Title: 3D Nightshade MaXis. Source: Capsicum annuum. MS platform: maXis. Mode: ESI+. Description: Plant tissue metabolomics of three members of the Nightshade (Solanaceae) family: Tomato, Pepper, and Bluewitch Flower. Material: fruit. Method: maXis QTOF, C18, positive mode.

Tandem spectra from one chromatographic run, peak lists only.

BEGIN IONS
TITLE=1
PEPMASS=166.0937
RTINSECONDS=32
103.0560 336
104.0587 41
120.0824 999
121.0849 130
END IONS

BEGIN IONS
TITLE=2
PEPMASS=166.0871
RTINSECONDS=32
103.0560 322
104.0590 43
120.0826 999
121.0851 161
END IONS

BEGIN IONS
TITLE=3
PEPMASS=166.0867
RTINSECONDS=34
103.0558 322
120.0820 999
121.0849 130
END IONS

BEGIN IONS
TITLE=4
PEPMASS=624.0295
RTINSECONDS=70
393.9679 59
413.9758 47
455.9865 48
475.9923 45
477.9868 50
540.0054 147
558.0159 48
622.0293 999
END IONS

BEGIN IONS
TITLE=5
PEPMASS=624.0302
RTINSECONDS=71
393.9681 40
413.9737 42
477.9887 84
540.0044 140
622.0293 999
END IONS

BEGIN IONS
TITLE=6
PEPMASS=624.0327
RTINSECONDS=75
393.9693 42
455.9889 44
477.9875 62
540.0060 188
622.0295 999
END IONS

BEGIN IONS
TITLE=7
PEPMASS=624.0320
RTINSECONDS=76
455.9868 46
477.9878 70
540.0039 181
558.0140 52
622.0272 999
END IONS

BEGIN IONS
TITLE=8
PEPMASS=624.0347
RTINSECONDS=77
475.9925 52
477.9866 67
540.0048 203
558.0179 56
622.0287 999
624.0317 42
END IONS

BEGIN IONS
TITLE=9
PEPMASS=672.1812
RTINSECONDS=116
147.0441 94
165.0541 99
349.0892 999
350.0943 118
365.0536 188
383.0671 49
END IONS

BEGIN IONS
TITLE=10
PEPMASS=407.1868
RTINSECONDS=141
173.1291 56
229.1187 56
247.0586 63
250.0712 54
349.1841 220
350.1862 91
407.1877 999
END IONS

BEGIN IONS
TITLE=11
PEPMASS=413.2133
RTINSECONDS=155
147.0439 235
148.0439 39
189.0608 46
203.0512 80
247.0634 43
255.0591 46
411.1950 89
413.2141 999
END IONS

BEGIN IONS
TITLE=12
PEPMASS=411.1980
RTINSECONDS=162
409.1824 67
411.1965 999
END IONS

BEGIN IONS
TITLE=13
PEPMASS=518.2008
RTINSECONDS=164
205.0481 51
236.0914 262
237.0950 56
356.1479 999
357.1512 253
518.2023 200
END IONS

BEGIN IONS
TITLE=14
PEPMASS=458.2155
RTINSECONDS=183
137.0555 52
161.0569 52
175.0724 52
221.0754 44
273.0899 47
309.1077 42
337.1007 50
349.1069 69
366.1071 101
369.1325 230
370.1358 84
381.1318 999
382.1331 188
383.1342 41
399.1414 586
400.1430 129
458.2184 67
END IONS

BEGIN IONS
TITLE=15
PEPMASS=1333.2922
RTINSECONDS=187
287.0538 999
288.0573 191
535.1039 73
667.1488 145
668.1487 59
END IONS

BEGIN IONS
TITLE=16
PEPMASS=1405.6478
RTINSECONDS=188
127.0394 98
145.0498 340
161.1313 56
163.0596 393
167.1061 57
253.1943 66
271.2041 215
272.2078 42
289.2155 999
290.2188 227
325.1113 269
326.1141 51
415.3193 77
416.3222 43
433.3298 298
434.3338 86
451.2660 160
452.2704 57
595.3832 171
596.3858 67
757.4353 47
END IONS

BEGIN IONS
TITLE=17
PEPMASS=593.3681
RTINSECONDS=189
115.0750 65
127.0404 42
145.0499 42
147.1144 57
161.0933 40
161.1305 188
167.1048 58
179.1058 68
253.1947 110
271.2040 129
289.2144 999
290.2188 108
301.0707 80
433.3289 205
434.3374 47
END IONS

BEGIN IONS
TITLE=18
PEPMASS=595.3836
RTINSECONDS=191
109.0651 49
145.0474 64
161.1307 293
167.1057 82
179.1033 76
253.1943 102
271.2039 125
287.0581 72
289.2140 999
290.2195 281
301.0677 122
433.3286 221
434.3340 94
595.3785 70
END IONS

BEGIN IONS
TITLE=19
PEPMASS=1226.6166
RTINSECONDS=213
109.1013 48
121.1027 44
127.0395 42
129.0550 72
144.1017 167
145.0496 71
147.1163 42
246.1308 61
306.1530 158
450.1964 159
451.1931 44
466.1903 153
468.2067 999
469.2087 226
470.2100 45
623.2628 64
1226.6150 123
END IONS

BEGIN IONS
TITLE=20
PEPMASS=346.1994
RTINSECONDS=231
91.0569 59
105.0347 149
122.0967 439
123.1000 44
224.1628 499
225.1664 101
244.1306 56
346.1992 999
END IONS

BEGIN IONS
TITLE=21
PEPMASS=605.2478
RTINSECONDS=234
109.1016 48
129.0551 88
145.0990 48
161.1312 92
189.1645 47
201.0040 220
203.1776 52
215.1801 51
219.0167 248
237.0267 90
261.0258 865
262.0332 97
263.0325 92
271.2396 134
279.0373 999
280.0398 99
283.2042 53
297.0477 48
303.0359 96
321.0476 323
335.0610 113
347.0248 63
363.0627 53
389.0375 317
390.0420 78
407.0478 125
467.0674 152
489.2502 148
END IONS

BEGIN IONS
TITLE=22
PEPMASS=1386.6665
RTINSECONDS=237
137.0591 52
144.1012 83
145.0278 105
177.0539 810
178.0585 86
231.0654 56
246.1304 50
305.1010 529
306.1043 113
306.1551 103
323.1114 267
324.1156 71
450.1944 216
451.1903 62
466.1897 198
467.1963 44
468.2057 999
469.2093 213
1386.6680 44
END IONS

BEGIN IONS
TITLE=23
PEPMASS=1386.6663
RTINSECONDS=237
121.1026 65
127.0411 67
129.0567 63
133.1042 63
135.1134 69
137.0599 75
144.1016 168
145.0271 83
149.1290 56
161.1327 62
162.1383 72
177.0538 999
178.0599 91
201.1636 58
231.0646 65
247.0549 73
305.0994 664
306.1032 164
306.1522 157
323.1100 408
450.1906 302
451.1911 71
466.1890 163
468.2072 777
469.2072 271
756.4549 89
757.4496 56
1386.6727 67
END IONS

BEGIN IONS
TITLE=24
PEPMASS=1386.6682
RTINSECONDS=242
111.0433 48
119.0885 60
144.1015 148
145.0286 103
145.1014 42
159.1169 43
177.0541 999
178.0561 118
187.1429 41
195.0672 74
288.1412 58
305.0960 157
306.1540 85
323.1111 410
324.1139 75
433.1929 41
450.1973 259
451.2032 75
466.1907 156
468.2057 929
468.3075 44
469.2089 274
470.2126 80
614.2573 107
1386.6698 74
END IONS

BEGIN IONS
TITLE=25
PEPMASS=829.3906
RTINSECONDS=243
109.0767 56
120.0823 56
137.0727 126
137.0966 47
146.0607 85
177.0522 44
193.1320 50
215.1177 46
222.1582 45
225.0999 77
226.1100 49
250.1542 999
251.1577 119
265.1381 46
282.1081 61
293.1252 62
299.1413 55
309.1178 59
310.1874 147
312.2043 88
338.1841 207
356.1916 75
357.1943 72
369.2293 45
457.2577 44
474.2076 59
525.1379 64
829.3860 144
END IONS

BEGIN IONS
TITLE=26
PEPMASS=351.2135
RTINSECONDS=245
119.0505 36
147.0443 39
175.0388 104
195.0952 34
207.0638 152
351.2134 999
END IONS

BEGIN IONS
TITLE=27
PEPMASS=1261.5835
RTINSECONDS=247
129.0566 64
137.0595 91
145.0288 82
147.0649 50
149.1366 62
177.0545 999
178.0583 164
231.0636 106
247.0602 44
305.1012 497
306.1059 113
323.1096 372
324.1146 83
468.2171 42
END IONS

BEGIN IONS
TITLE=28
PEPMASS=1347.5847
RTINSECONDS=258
145.0284 82
175.1488 44
177.0541 999
178.0560 147
305.1017 72
306.1581 53
323.1101 326
324.1124 86
END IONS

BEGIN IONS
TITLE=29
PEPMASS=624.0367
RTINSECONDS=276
393.9669 49
475.9934 41
477.9895 81
540.0040 199
622.0290 999
END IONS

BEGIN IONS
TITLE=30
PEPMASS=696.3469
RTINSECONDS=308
147.0311 216
149.1322 165
156.0366 127
163.0614 123
261.2192 573
262.2225 124
277.1434 149
335.2604 196
347.0869 132
353.2615 132
358.1592 999
358.6658 373
365.1051 312
437.1979 140
537.3001 585
END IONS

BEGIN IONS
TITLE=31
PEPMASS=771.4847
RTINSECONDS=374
771.4847 999
END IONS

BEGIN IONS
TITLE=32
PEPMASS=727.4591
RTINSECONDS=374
727.4601 999
END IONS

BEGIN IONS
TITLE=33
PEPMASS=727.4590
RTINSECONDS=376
641.3474 25
727.4589 999
END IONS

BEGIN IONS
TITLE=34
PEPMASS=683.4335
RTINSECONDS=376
597.3259 22
598.3308 27
683.4333 999
END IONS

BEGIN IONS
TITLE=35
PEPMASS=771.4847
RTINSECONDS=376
685.3785 53
771.4867 999
END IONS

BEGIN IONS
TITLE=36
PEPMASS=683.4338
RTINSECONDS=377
155.0673 13
171.0623 24
597.3240 15
598.3101 12
683.4338 999
END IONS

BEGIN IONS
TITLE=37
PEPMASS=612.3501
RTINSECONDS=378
388.1700 70
510.2819 999
511.2851 300
512.2875 122
612.3500 936
END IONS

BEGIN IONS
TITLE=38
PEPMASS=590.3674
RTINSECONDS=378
121.0654 64
135.0451 40
153.0548 999
154.0585 119
155.1061 113
170.0803 669
171.0848 59
177.1121 41
196.0593 80
197.1159 49
242.2020 41
247.2059 117
277.2151 197
278.2172 42
291.2292 82
319.2271 119
348.1775 120
349.1793 97
364.1766 53
366.1896 326
367.1931 96
488.3004 47
END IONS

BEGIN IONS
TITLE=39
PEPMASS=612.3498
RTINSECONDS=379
388.1687 67
510.2814 999
511.2833 282
512.2875 73
612.3495 743
END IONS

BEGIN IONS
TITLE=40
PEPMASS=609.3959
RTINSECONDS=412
508.2990 132
509.3045 43
609.3964 999
END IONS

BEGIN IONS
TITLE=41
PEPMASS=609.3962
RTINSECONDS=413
331.1705 24
508.3011 312
509.3015 112
510.3107 45
609.3967 999
END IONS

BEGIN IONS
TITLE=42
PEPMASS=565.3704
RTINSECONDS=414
287.1451 30
565.3700 999
END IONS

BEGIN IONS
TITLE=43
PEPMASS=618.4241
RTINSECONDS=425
109.1029 360
131.0882 243
145.1021 486
157.0983 277
160.0873 988
173.0945 252
196.1426 282
221.1354 291
251.1802 243
286.1918 284
287.1991 241
297.1869 472
415.9759 346
455.9936 319
477.9841 376
540.0054 999
558.0126 380
602.0292 268
END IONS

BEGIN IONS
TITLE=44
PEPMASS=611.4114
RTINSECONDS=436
331.1777 44
611.4114 999
END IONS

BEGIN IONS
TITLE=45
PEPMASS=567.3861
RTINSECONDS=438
567.3854 999
END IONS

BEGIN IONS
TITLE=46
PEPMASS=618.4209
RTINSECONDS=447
157.1012 423
160.0850 568
171.1135 444
181.1188 405
195.1188 276
201.0377 662
393.9673 347
455.9843 358
475.9952 347
477.9915 836
540.0092 999
558.0135 355
END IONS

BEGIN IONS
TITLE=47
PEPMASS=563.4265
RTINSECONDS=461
561.4084 72
563.4261 999
END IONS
